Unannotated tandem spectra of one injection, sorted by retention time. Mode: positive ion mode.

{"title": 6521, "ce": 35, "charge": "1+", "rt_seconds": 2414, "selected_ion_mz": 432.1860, "masses": [131.1203, 149.0902, 173.1287, 231.0453, 248.9745, 284.1495, 343.2691, 361.1302, 367.2784, 367.9314, 377.2767, 378.3904, 379.0418, 395.3375, 396.8608, 413.2534, 414.3274, 422.8220], "heights": [46, 514, 49, 53, 499, 142, 79, 820, 237, 66, 47, 302, 1000, 61, 121, 107, 163, 81]}

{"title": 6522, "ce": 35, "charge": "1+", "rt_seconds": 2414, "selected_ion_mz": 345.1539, "masses": [109.0392, 137.0272, 155.0133, 165.0766, 182.9422, 200.9036, 205.0773, 299.1133, 301.1396, 309.2505, 327.1473], "heights": [38, 91, 44, 223, 233, 33, 56, 36, 30, 53, 1000]}

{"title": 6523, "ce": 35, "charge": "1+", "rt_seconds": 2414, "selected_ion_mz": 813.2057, "masses": [271.0630, 433.2228, 519.1940, 565.2682, 595.2066, 637.2353, 645.2676, 650.7170, 651.3395, 663.2537, 681.1396, 727.1190, 769.3780, 795.2070], "heights": [749, 1000, 89, 64, 159, 82, 29, 23, 72, 25, 899, 104, 39, 42]}

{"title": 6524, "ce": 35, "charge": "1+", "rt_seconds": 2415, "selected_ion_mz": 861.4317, "masses": [301.2803, 499.2559, 509.0742, 554.3858, 587.2679, 609.3660, 681.2939, 685.2275, 699.2794, 731.3895, 774.8323, 797.1982, 811.6021, 825.4921, 830.3720, 842.4813, 843.4266, 844.3514], "heights": [324, 172, 213, 281, 276, 249, 172, 386, 175, 255, 205, 350, 164, 461, 202, 548, 1000, 229]}

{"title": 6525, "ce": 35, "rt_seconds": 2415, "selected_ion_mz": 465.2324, "masses": [216.9858, 285.1033, 289.1433, 303.2185, 333.1685, 344.3037, 363.0651, 377.1922, 380.0695, 406.3387, 411.4964, 419.0099, 420.0838, 429.2523, 445.7444, 447.3484, 448.2666, 456.3051], "heights": [54, 116, 48, 284, 108, 57, 66, 63, 49, 61, 108, 75, 68, 163, 116, 1000, 146, 52]}

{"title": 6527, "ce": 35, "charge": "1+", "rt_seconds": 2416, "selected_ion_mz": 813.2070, "masses": [271.1656, 433.1251, 519.1262, 565.1536, 595.1473, 637.1718, 651.1365, 663.2006, 681.1841, 727.2322, 769.4138, 795.3123], "heights": [774, 974, 108, 67, 126, 72, 109, 36, 1000, 107, 23, 39]}

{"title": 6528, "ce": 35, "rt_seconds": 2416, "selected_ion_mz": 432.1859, "masses": [131.0856, 149.0332, 173.0590, 248.9042, 284.0266, 343.1135, 361.1315, 367.3587, 368.3280, 377.9547, 378.9295, 387.1650, 395.2533, 396.3922, 397.0381, 413.1442, 414.2697, 422.8247], "heights": [46, 373, 57, 392, 138, 59, 758, 225, 31, 158, 1000, 35, 48, 97, 49, 104, 168, 42]}

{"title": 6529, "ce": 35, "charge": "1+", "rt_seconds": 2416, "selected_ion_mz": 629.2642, "masses": [288.9356, 305.1461, 417.1627, 435.0516, 436.0374, 446.8823, 452.9518, 454.2229, 464.9144, 467.2789, 482.8967, 483.8970, 583.2659, 584.0873, 585.3616, 611.1337, 612.2792, 613.5278], "heights": [153, 141, 157, 767, 225, 110, 1000, 292, 341, 171, 709, 107, 178, 103, 252, 437, 350, 171]}

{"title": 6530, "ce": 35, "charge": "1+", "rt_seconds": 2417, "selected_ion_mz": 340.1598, "masses": [104.9204, 126.9319, 207.1429, 230.9446, 248.8796, 287.0848, 304.8872, 322.2142], "heights": [27, 28, 27, 309, 122, 188, 1000, 23]}

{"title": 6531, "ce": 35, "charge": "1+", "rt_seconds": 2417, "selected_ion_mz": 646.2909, "masses": [325.0045, 380.4106, 416.8170, 466.1529, 482.9869, 483.7684, 484.5295, 514.8676, 560.0314, 601.4894, 602.3203, 611.3320, 616.2918, 623.8148, 627.8994, 628.5013, 629.3462, 633.3294], "heights": [124, 64, 89, 135, 159, 112, 200, 66, 114, 89, 111, 98, 265, 124, 498, 1000, 94, 134]}

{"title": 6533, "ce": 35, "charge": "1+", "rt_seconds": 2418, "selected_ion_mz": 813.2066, "masses": [271.1576, 433.1647, 519.1933, 565.2270, 595.2066, 637.2639, 651.2382, 663.2640, 681.2136, 727.2020, 769.3475, 795.1962], "heights": [800, 978, 137, 80, 117, 80, 77, 41, 1000, 143, 32, 50]}

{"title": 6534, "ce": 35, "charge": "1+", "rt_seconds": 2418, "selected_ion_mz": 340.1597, "masses": [104.9650, 126.9076, 207.1094, 230.9352, 249.0667, 287.0604, 304.8932, 322.0661], "heights": [41, 46, 27, 319, 107, 213, 1000, 23]}

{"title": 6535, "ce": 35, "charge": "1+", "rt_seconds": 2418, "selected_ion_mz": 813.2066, "masses": [271.1002, 272.0915, 433.1523, 434.1619, 519.1764, 520.2420, 565.1984, 595.1344, 596.1896, 637.1873, 651.1561, 663.2516, 681.1709, 682.1987, 727.1984, 728.1783, 769.1943, 795.4003], "heights": [734, 117, 924, 248, 100, 29, 55, 99, 33, 72, 71, 33, 1000, 329, 113, 41, 34, 30]}

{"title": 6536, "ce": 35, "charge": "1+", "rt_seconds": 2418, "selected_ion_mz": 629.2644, "masses": [307.0572, 417.1833, 435.0385, 452.9523, 465.0477, 467.2731, 468.6603, 482.9016, 497.3024, 537.9682, 553.8825, 583.5942, 586.1264, 593.1573, 594.2633, 611.2141, 612.2916, 613.3032], "heights": [122, 171, 953, 1000, 338, 106, 205, 419, 103, 99, 92, 200, 96, 105, 126, 860, 535, 299]}

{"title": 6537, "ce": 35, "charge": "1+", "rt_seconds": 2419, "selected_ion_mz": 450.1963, "masses": [138.9791, 163.0734, 180.9129, 205.0661, 217.0884, 223.0352, 235.1131, 247.1044, 252.9727, 258.8627, 264.9855, 271.0815, 287.0577, 294.3505, 294.9734, 300.8467, 414.2975, 431.1846], "heights": [255, 539, 628, 292, 377, 90, 284, 120, 188, 299, 101, 500, 116, 122, 446, 1000, 110, 455]}

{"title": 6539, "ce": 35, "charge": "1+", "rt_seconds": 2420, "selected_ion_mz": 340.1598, "masses": [104.9828, 126.9220, 207.1101, 230.9294, 248.8443, 287.0854, 304.8598], "heights": [36, 31, 44, 300, 143, 212, 1000]}

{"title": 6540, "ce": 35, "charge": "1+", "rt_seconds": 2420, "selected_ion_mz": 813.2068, "masses": [271.0957, 272.0962, 433.1520, 434.2518, 475.2546, 519.1962, 565.1736, 595.1384, 596.1635, 637.1805, 651.2120, 663.2540, 681.1782, 682.2137, 727.1597, 728.3080, 769.1459, 795.1851], "heights": [726, 64, 967, 138, 20, 109, 89, 111, 21, 84, 81, 28, 1000, 174, 139, 26, 30, 33]}

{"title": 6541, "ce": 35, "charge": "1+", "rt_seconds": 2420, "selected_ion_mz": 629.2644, "masses": [306.8691, 417.2826, 435.0672, 436.0658, 447.1722, 453.0240, 454.0917, 465.1170, 468.3270, 482.9607, 497.3140, 505.0900, 583.4967, 585.6465, 593.3319, 611.2390, 612.4196, 613.4331], "heights": [134, 317, 586, 155, 148, 1000, 202, 302, 84, 465, 124, 112, 329, 115, 187, 662, 367, 99]}

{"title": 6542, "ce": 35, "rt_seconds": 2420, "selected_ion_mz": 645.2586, "masses": [464.3498, 465.3972, 469.1238, 473.3687, 482.4254, 496.9149, 512.3044, 537.4451, 545.5986, 553.1426, 559.1826, 570.5173, 589.4226, 601.3266, 608.4854, 626.4843, 627.5287, 629.4157], "heights": [805, 252, 489, 161, 550, 248, 236, 272, 188, 427, 745, 421, 176, 277, 160, 1000, 679, 319]}

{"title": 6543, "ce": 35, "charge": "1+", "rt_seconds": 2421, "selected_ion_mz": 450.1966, "masses": [139.1002, 163.0148, 181.0694, 205.0824, 217.0854, 235.1172, 247.0341, 253.0275, 258.2163, 258.8517, 264.9602, 270.9110, 295.1014, 300.2613, 301.0190, 431.2320, 432.2026, 432.8304], "heights": [351, 920, 780, 401, 490, 388, 196, 246, 123, 499, 159, 1000, 578, 223, 992, 503, 507, 524]}

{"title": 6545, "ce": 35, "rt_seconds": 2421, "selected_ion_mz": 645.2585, "masses": [331.1846, 460.4761, 464.4127, 465.1751, 469.0506, 482.3506, 483.5048, 499.5257, 539.0318, 552.9482, 559.1182, 587.5145, 600.2608, 601.3085, 608.4794, 626.6390, 627.3774, 632.2451], "heights": [192, 189, 641, 191, 237, 1000, 344, 166, 293, 186, 374, 219, 235, 232, 279, 900, 305, 222]}

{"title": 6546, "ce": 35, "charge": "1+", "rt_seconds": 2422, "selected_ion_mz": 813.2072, "masses": [271.1067, 272.1755, 433.1139, 434.2416, 519.1850, 520.1922, 565.1763, 595.1580, 596.1520, 637.1789, 651.1777, 663.1942, 681.1575, 682.2554, 727.0703, 728.1579, 769.2533, 795.2099], "heights": [790, 76, 968, 170, 89, 24, 146, 105, 33, 83, 73, 32, 1000, 237, 131, 30, 28, 32]}

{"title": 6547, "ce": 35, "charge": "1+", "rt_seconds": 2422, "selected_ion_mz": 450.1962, "masses": [138.9905, 163.0090, 180.9996, 205.0474, 217.1115, 223.0571, 235.1353, 247.1072, 252.9657, 258.3061, 259.0165, 264.9043, 271.1079, 294.8819, 300.1502, 300.8635, 431.2675, 432.4656], "heights": [355, 785, 843, 365, 425, 102, 451, 212, 175, 156, 368, 141, 642, 785, 129, 1000, 318, 785]}

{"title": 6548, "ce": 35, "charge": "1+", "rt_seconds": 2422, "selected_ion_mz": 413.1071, "masses": [147.0305, 359.0807, 369.3160, 377.0202, 394.9902], "heights": [37, 22, 26, 90, 1000]}

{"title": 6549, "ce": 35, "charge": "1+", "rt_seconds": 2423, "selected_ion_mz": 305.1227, "masses": [99.0909, 126.9880, 143.0196, 201.1223, 203.0591, 221.1084, 224.2722, 231.0053, 233.1441, 247.0706, 251.0375, 259.0546, 261.2553, 262.2033, 269.2610, 286.3131, 287.1480, 296.1190], "heights": [55, 495, 65, 60, 536, 96, 53, 654, 130, 59, 67, 94, 100, 65, 117, 382, 1000, 139]}

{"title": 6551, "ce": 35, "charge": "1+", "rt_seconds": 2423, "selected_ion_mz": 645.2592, "masses": [332.2930, 425.1213, 433.2743, 447.4672, 464.3074, 469.2821, 482.2526, 483.2215, 553.0894, 559.2217, 580.5887, 600.6190, 612.2903, 616.1619, 626.3537, 627.3607, 628.5952, 635.4686], "heights": [200, 221, 281, 204, 870, 271, 1000, 423, 382, 292, 210, 433, 215, 225, 923, 545, 216, 208]}

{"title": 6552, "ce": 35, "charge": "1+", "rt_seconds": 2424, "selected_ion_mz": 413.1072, "masses": [147.0486, 283.2263, 369.0205, 376.4287, 377.1733, 394.9981], "heights": [34, 20, 26, 24, 94, 1000]}

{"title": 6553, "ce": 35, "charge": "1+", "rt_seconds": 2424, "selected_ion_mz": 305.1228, "masses": [109.0622, 126.9189, 143.0402, 203.0836, 220.9087, 231.0832, 233.1393, 244.0099, 245.1341, 259.0362, 261.1817, 262.0614, 268.1857, 269.2221, 277.1654, 286.1617, 287.1202, 295.9060], "heights": [85, 491, 64, 640, 104, 761, 65, 71, 64, 72, 92, 60, 133, 123, 60, 279, 1000, 160]}

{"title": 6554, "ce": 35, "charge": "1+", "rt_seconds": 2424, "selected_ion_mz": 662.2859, "masses": [197.8798, 414.4762, 427.5051, 477.2533, 485.3390, 495.2009, 499.5263, 522.1392, 562.2195, 574.0811, 576.2255, 577.6813, 600.5975, 617.2088, 618.5600, 629.9910, 643.6248, 644.4062], "heights": [167, 243, 193, 129, 218, 140, 227, 395, 146, 123, 194, 184, 511, 646, 738, 231, 150, 1000]}

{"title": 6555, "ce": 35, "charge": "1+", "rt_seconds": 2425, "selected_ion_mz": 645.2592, "masses": [415.3143, 445.0598, 462.1607, 466.4028, 470.0612, 484.1115, 484.8416, 525.5754, 555.3459, 572.5522, 584.5804, 602.2261, 603.4152, 610.2859, 614.3488, 616.3303, 627.6805, 628.4491], "heights": [157, 158, 137, 239, 213, 294, 211, 137, 141, 175, 237, 221, 139, 149, 170, 541, 547, 1000]}

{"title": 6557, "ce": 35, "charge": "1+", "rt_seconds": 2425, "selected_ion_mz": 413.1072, "masses": [147.0937, 164.0479, 376.3961, 377.1601, 394.9877], "heights": [39, 21, 26, 92, 1000]}

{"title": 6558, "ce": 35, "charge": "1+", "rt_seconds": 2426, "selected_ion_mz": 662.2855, "masses": [194.2138, 225.9097, 283.9336, 308.0250, 310.1870, 378.4116, 414.3909, 480.0919, 543.4721, 573.2661, 576.2986, 616.0436, 617.5056, 618.4344, 630.4240, 643.2711, 644.3908, 645.9843], "heights": [160, 137, 164, 193, 227, 286, 356, 261, 190, 203, 340, 132, 225, 965, 280, 345, 1000, 384]}

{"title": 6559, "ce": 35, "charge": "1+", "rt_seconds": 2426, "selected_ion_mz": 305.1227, "masses": [109.0401, 126.9051, 139.0372, 159.0433, 189.1211, 203.1376, 221.0913, 231.0391, 233.0843, 245.0754, 259.2610, 261.1077, 268.2184, 269.1953, 277.2215, 287.2144, 287.9972, 296.3292], "heights": [49, 475, 60, 38, 59, 793, 113, 763, 141, 87, 64, 62, 45, 213, 80, 1000, 42, 68]}

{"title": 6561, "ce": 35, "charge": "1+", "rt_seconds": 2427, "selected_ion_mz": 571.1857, "masses": [260.1154, 373.0740, 374.3554, 375.1661, 409.1331, 449.2851, 450.1780, 519.3965, 520.5616, 521.3846, 522.3785, 523.5135, 527.1743, 528.0539, 533.0506, 552.2475, 553.2919, 561.6099], "heights": [149, 82, 101, 85, 236, 283, 273, 103, 119, 79, 75, 87, 271, 1000, 79, 274, 336, 292]}

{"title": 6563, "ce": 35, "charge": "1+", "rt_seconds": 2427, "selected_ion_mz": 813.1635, "masses": [271.0679, 317.1143, 359.1147, 433.1580, 479.2535, 519.2795, 547.2259, 565.2133, 589.2346, 595.1616, 607.2589, 637.2500, 651.2103, 681.1801, 727.0799, 777.4251, 795.1284], "heights": [595, 232, 56, 699, 24, 61, 64, 1000, 30, 89, 55, 65, 48, 779, 92, 20, 83]}

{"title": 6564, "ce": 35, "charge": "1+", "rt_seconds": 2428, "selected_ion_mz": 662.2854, "masses": [252.2199, 290.2146, 304.3101, 330.1100, 360.2057, 464.2957, 470.2883, 485.5431, 486.9193, 500.7535, 514.3367, 519.5087, 531.4803, 541.4749, 617.8446, 618.5476, 625.3618, 644.3570], "heights": [221, 286, 345, 181, 374, 186, 265, 396, 205, 152, 178, 469, 252, 163, 523, 1000, 439, 785]}

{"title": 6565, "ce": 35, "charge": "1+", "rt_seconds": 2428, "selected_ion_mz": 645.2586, "masses": [288.3071, 337.4112, 465.7484, 469.6823, 483.3925, 484.3127, 524.7739, 554.1652, 555.8426, 579.0166, 598.4982, 599.9891, 610.2579, 616.4760, 627.2954, 628.3949, 635.8110, 636.7820], "heights": [76, 67, 105, 68, 143, 193, 79, 63, 99, 63, 113, 101, 65, 257, 169, 1000, 64, 91]}

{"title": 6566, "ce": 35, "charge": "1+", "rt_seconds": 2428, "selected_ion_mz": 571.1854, "masses": [260.0027, 262.2423, 323.1168, 373.0342, 374.1566, 375.2848, 444.3762, 445.4688, 449.2454, 450.2760, 519.4297, 520.5549, 527.1677, 528.0349, 533.1140, 552.3521, 553.2288, 561.5860], "heights": [402, 316, 202, 301, 409, 252, 219, 197, 828, 336, 328, 307, 266, 683, 423, 653, 535, 1000]}

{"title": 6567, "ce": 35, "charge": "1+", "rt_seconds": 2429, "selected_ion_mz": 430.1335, "masses": [359.1127, 377.0718, 395.0022, 411.3730, 412.8089], "heights": [35, 123, 1000, 22, 529]}

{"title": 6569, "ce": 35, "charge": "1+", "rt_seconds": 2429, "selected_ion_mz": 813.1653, "masses": [271.1468, 317.1853, 359.2347, 433.2361, 479.1461, 519.2056, 547.1905, 565.2467, 589.2684, 595.0820, 607.2344, 637.1981, 651.1657, 681.1303, 727.1680, 777.1360, 795.1977], "heights": [341, 164, 55, 408, 29, 47, 76, 1000, 38, 48, 59, 40, 40, 391, 55, 24, 55]}

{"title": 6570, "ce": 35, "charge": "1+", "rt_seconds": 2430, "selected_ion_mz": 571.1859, "masses": [260.1304, 261.2467, 373.2465, 375.2969, 449.3516, 450.3121, 471.2986, 519.6534, 520.6487, 521.5276, 523.6169, 527.3579, 528.1568, 532.8513, 552.2944, 553.3203, 561.4561, 562.2524], "heights": [520, 309, 257, 195, 604, 332, 188, 194, 385, 250, 204, 680, 316, 540, 482, 519, 1000, 330]}

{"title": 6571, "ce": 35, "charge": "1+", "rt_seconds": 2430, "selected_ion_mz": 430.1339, "masses": [147.0806, 358.9907, 377.1680, 394.9814, 412.1166, 412.8044], "heights": [23, 30, 139, 1000, 42, 499]}

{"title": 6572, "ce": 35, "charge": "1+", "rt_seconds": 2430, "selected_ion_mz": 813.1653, "masses": [271.1088, 317.0851, 359.1950, 433.1525, 434.2349, 479.1423, 519.2886, 547.1951, 565.1628, 589.2585, 595.1865, 607.2078, 637.2081, 651.1613, 681.1937, 682.3010, 727.1965, 795.1595], "heights": [230, 158, 56, 319, 29, 25, 32, 72, 1000, 28, 31, 57, 27, 31, 318, 37, 45, 63]}

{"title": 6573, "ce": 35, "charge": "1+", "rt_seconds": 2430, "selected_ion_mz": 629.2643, "masses": [293.1059, 436.1087, 454.1668, 455.4308, 466.1558, 468.4679, 469.4711, 527.3425, 544.2669, 559.5317, 569.4222, 583.6644, 587.2407, 595.4019, 612.3632, 613.3596, 614.2971, 618.9017], "heights": [96, 117, 270, 275, 81, 819, 220, 84, 172, 80, 76, 183, 129, 155, 291, 1000, 98, 88]}

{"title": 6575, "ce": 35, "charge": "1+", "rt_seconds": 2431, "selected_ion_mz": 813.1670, "masses": [271.0950, 317.1898, 359.1888, 433.1996, 479.2016, 519.0901, 547.2193, 565.1749, 589.1263, 595.0287, 607.1734, 637.1800, 651.2523, 681.2406, 727.2039, 795.1091], "heights": [195, 186, 51, 237, 29, 20, 77, 1000, 31, 37, 46, 26, 24, 224, 40, 53]}

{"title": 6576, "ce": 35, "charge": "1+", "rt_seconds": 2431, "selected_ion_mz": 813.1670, "masses": [271.1687, 317.1413, 359.1708, 433.1456, 434.1678, 547.2825, 565.1671, 589.2505, 595.1492, 607.1478, 681.1951, 682.2372, 727.1751, 777.2064, 795.1326], "heights": [148, 150, 52, 192, 20, 75, 1000, 30, 25, 49, 205, 27, 32, 21, 60]}

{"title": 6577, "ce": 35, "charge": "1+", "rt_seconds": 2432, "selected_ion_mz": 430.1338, "masses": [147.0794, 359.0143, 376.6678, 377.2987, 395.0040, 412.7883], "heights": [26, 49, 47, 115, 1000, 588]}

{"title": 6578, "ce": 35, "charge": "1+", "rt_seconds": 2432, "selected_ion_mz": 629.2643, "masses": [435.2331, 436.2290, 454.1989, 455.4677, 466.0438, 468.4822, 469.4460, 484.0363, 499.4099, 510.3863, 568.4333, 587.3760, 594.6228, 595.3944, 612.2874, 613.3552, 614.2980, 621.5778], "heights": [107, 67, 151, 103, 110, 590, 300, 160, 69, 90, 78, 84, 84, 71, 305, 1000, 74, 87]}

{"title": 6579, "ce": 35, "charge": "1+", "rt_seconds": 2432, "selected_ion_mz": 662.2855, "masses": [240.2887, 469.5600, 498.1959, 499.5851, 501.3385, 542.3738, 577.2680, 582.0371, 587.3175, 599.3198, 603.3718, 618.4576, 619.3605, 626.1786, 627.2678, 629.0311, 634.2137, 645.4861], "heights": [88, 107, 103, 142, 183, 123, 290, 93, 101, 174, 164, 385, 1000, 107, 115, 113, 165, 900]}

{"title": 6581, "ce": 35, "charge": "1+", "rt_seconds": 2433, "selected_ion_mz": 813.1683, "masses": [271.1080, 317.1303, 359.2479, 433.1646, 479.1818, 547.2698, 565.1594, 589.2077, 607.1292, 681.1743, 682.2752, 727.1537, 777.1437, 795.1152], "heights": [102, 156, 50, 146, 23, 78, 1000, 34, 52, 139, 26, 27, 26, 62]}

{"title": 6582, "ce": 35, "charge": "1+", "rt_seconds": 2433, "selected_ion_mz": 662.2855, "masses": [397.2909, 487.5354, 488.3958, 501.0626, 506.5885, 515.4100, 533.4324, 577.2112, 583.3832, 585.2219, 598.5124, 617.2681, 619.2216, 619.8808, 631.2682, 644.4166, 645.4398, 653.9078], "heights": [104, 138, 112, 411, 213, 81, 116, 153, 167, 111, 130, 72, 1000, 77, 159, 140, 310, 142]}

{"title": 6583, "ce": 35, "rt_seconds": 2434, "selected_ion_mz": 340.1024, "masses": [104.9137, 127.0324, 207.0680, 231.1375, 249.1497, 287.1060, 304.8821], "heights": [36, 28, 529, 253, 87, 189, 1000]}

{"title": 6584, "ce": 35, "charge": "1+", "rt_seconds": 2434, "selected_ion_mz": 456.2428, "masses": [145.0552, 274.9290, 276.2110, 276.8853, 295.1362, 304.1553, 305.2534, 323.2029, 394.9016, 411.1974, 412.2044, 419.4579, 437.2891, 438.4870], "heights": [1000, 20, 99, 73, 34, 27, 51, 56, 23, 143, 56, 23, 215, 530]}

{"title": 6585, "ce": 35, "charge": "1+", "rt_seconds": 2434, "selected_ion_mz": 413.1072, "masses": [206.9469, 250.9610, 252.0587, 286.9229, 290.2653, 299.3250, 351.3081, 356.1063, 359.9023, 368.2793, 369.1083, 370.4044, 376.9834, 378.2914, 395.3335, 396.2005, 404.1863, 405.0630], "heights": [64, 122, 227, 70, 70, 76, 136, 58, 80, 347, 150, 144, 78, 212, 799, 1000, 94, 90]}

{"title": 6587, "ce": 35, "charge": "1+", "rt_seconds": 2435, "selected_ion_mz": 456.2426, "masses": [145.0702, 276.1104, 276.7935, 288.3350, 295.0484, 323.2277, 411.1917, 412.4020, 437.1445, 438.4217, 439.4309, 446.4281], "heights": [1000, 50, 115, 23, 35, 44, 140, 60, 111, 508, 30, 52]}

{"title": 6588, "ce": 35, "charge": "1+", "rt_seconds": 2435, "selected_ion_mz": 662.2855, "masses": [378.3071, 415.2363, 430.3088, 435.7337, 498.1284, 501.4453, 521.7197, 531.2733, 540.0424, 547.0576, 582.9302, 603.5493, 613.0801, 619.2067, 627.3580, 631.1843, 645.1997, 646.0726], "heights": [168, 217, 86, 82, 306, 332, 81, 86, 97, 76, 176, 116, 90, 1000, 99, 200, 268, 145]}

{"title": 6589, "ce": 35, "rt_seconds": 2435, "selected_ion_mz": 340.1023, "masses": [104.9845, 126.9291, 207.0350, 231.0301, 249.0778, 266.0222, 287.0252, 304.8477], "heights": [34, 43, 535, 324, 99, 21, 189, 1000]}

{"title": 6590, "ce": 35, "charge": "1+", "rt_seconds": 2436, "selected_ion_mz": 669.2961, "masses": [471.6724, 481.9245, 491.1805, 493.4019, 509.2134, 510.2974, 521.1418, 556.2497, 570.3472, 583.1552, 595.0952, 604.1319, 623.6727, 633.2901, 650.5497, 651.5244, 654.8157, 659.6369], "heights": [35, 28, 22, 1000, 25, 26, 23, 25, 32, 191, 61, 41, 31, 22, 28, 123, 51, 46]}

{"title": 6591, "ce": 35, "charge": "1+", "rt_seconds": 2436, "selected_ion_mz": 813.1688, "masses": [271.0987, 272.1063, 287.1762, 317.0652, 318.1265, 359.0931, 360.1393, 433.1486, 434.1795, 548.1317, 565.2067, 566.1807, 567.1726, 608.1783, 682.2202, 683.2552, 796.1888, 797.2603], "heights": [120, 81, 245, 208, 119, 44, 70, 76, 141, 65, 399, 1000, 271, 59, 214, 78, 109, 48]}

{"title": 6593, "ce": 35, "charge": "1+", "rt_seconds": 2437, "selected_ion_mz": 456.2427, "masses": [145.1203, 277.0003, 294.7782, 411.3333, 412.3315, 437.1803, 438.5269, 446.5146], "heights": [1000, 56, 32, 145, 54, 119, 522, 32]}

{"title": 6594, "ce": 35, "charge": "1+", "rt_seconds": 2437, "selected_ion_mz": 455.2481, "masses": [160.8021, 207.1628, 289.2547, 290.2383, 292.0022, 293.3193, 303.0829, 322.2305, 322.9915, 368.9193, 393.3225, 409.2329, 411.2635, 419.3397, 436.3325, 437.2920, 438.2127, 446.2275], "heights": [62, 49, 68, 43, 132, 105, 43, 58, 165, 57, 54, 51, 844, 52, 422, 1000, 53, 201]}

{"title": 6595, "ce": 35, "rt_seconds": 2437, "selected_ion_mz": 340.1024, "masses": [104.9851, 127.0509, 207.0427, 230.9706, 248.1995, 249.0363, 287.0446, 304.8680], "heights": [39, 38, 604, 319, 27, 104, 183, 1000]}

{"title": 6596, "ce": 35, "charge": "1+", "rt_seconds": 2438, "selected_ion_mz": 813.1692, "masses": [271.1051, 287.1526, 317.0738, 318.1160, 359.2334, 360.2103, 433.1668, 434.2573, 547.1620, 548.2186, 565.1662, 566.1913, 567.2115, 590.1730, 608.1608, 681.5529, 682.2530, 796.2305], "heights": [101, 266, 185, 104, 58, 50, 63, 127, 46, 130, 469, 1000, 168, 49, 70, 48, 115, 153]}

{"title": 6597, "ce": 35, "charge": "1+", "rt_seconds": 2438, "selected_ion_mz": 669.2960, "masses": [331.3912, 398.4423, 409.0256, 449.4551, 491.4102, 493.3743, 509.1522, 550.3884, 559.1033, 568.4700, 577.3267, 583.1147, 594.9589, 595.6144, 625.1390, 634.2805, 650.5844, 651.5248], "heights": [60, 28, 26, 42, 32, 1000, 110, 26, 56, 31, 29, 127, 140, 27, 69, 28, 68, 123]}

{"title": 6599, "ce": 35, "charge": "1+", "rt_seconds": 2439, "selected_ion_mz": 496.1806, "masses": [186.1674, 234.1273, 252.2104, 270.1541, 288.1396, 314.1774, 332.2400, 452.1776, 478.2829], "heights": [34, 55, 120, 321, 572, 86, 294, 1000, 36]}

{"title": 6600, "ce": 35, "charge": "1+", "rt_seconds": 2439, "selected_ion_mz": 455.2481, "masses": [160.9006, 207.2086, 289.2762, 290.2793, 292.2419, 293.1457, 305.2589, 322.6660, 323.2661, 369.3272, 407.7560, 408.3824, 411.3059, 436.4287, 437.1971, 438.3208, 445.4627, 446.3396], "heights": [93, 52, 46, 62, 67, 96, 49, 58, 245, 93, 38, 41, 1000, 405, 688, 46, 371, 153]}

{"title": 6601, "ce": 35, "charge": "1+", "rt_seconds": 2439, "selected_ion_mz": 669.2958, "masses": [279.3422, 420.7323, 451.0687, 493.3187, 503.2076, 508.9865, 577.0125, 581.4709, 583.1533, 594.6036, 595.3398, 602.4835, 616.5012, 622.2723, 625.3773, 650.4525, 651.3867, 657.0041], "heights": [32, 30, 49, 1000, 32, 146, 50, 35, 542, 69, 79, 39, 54, 31, 40, 40, 156, 32]}

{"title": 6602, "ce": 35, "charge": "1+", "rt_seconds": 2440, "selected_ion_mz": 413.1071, "masses": [164.8039, 212.2063, 251.0636, 252.1878, 310.2282, 325.7316, 326.4061, 360.2258, 368.4550, 369.2691, 370.1795, 377.2666, 378.3757, 383.1798, 395.2832, 396.2508, 397.6634, 404.3931], "heights": [63, 64, 99, 106, 116, 78, 73, 72, 73, 138, 127, 62, 100, 70, 865, 1000, 63, 119]}

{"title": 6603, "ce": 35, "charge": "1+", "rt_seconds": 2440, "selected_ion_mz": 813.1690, "masses": [271.1508, 272.0432, 287.0989, 317.1038, 318.0721, 359.1272, 360.2605, 433.1259, 434.2036, 547.2482, 548.2299, 565.1752, 566.1725, 567.1744, 590.2404, 608.1336, 682.2623, 796.1855], "heights": [88, 56, 434, 202, 144, 52, 47, 43, 58, 47, 93, 442, 1000, 192, 45, 85, 84, 147]}

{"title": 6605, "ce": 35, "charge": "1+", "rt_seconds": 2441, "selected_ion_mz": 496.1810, "masses": [186.1181, 204.1249, 234.1337, 252.2007, 270.2004, 288.1699, 314.0894, 332.2135, 452.2195, 478.2798], "heights": [24, 21, 34, 123, 285, 521, 59, 305, 1000, 34]}

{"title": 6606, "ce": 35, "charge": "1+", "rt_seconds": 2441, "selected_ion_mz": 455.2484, "masses": [160.9429, 207.1270, 252.2700, 289.1058, 290.2460, 323.1611, 351.0741, 369.0661, 381.4575, 393.1913, 397.7070, 409.0126, 410.0678, 411.3329, 419.3630, 436.4292, 437.1684, 446.3031], "heights": [70, 59, 51, 52, 113, 296, 66, 55, 51, 82, 49, 55, 60, 1000, 52, 470, 883, 145]}

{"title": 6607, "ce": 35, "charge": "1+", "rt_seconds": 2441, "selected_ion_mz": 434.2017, "masses": [133.0050, 149.9619, 162.9415, 189.0959, 201.1153, 206.9800, 219.0990, 223.0903, 240.9849, 254.8249, 258.0563, 258.9321, 276.9153, 284.9673, 295.1105, 302.1951, 416.2980, 416.9191], "heights": [152, 115, 108, 283, 233, 79, 249, 81, 146, 733, 130, 688, 78, 1000, 951, 135, 147, 167]}

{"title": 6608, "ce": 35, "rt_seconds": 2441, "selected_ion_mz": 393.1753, "masses": [149.0008, 231.1431, 273.0607, 301.0785, 304.9556, 318.9562, 333.1772, 339.2090, 343.0945, 347.0460, 349.0877, 357.1436, 361.4330, 365.0973, 369.9297, 370.7996, 375.2483, 383.7224], "heights": [102, 270, 133, 322, 368, 748, 120, 82, 85, 894, 237, 269, 85, 146, 86, 147, 1000, 101]}

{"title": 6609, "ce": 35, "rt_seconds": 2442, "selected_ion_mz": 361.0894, "masses": [192.2001, 198.9858, 273.2330, 275.2858, 286.8587, 296.3266, 297.2452, 301.1469, 315.2863, 317.0004, 324.0383, 325.2401, 329.1996, 331.2325, 333.1595, 343.3159, 346.7636, 352.1003], "heights": [270, 115, 174, 354, 111, 120, 305, 285, 315, 914, 227, 163, 148, 202, 134, 1000, 120, 227]}

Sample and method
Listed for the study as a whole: Petroselinum crispum, blank sample
Instrument: LTQ-FT (Thermo Fisher Scientific)
Run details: treatment: cultivation shelf grown; organism: Petroselinum crispum; cultivar: Paramount; tissue: shoot
Study: LC-MS analysis of parsley
Accession: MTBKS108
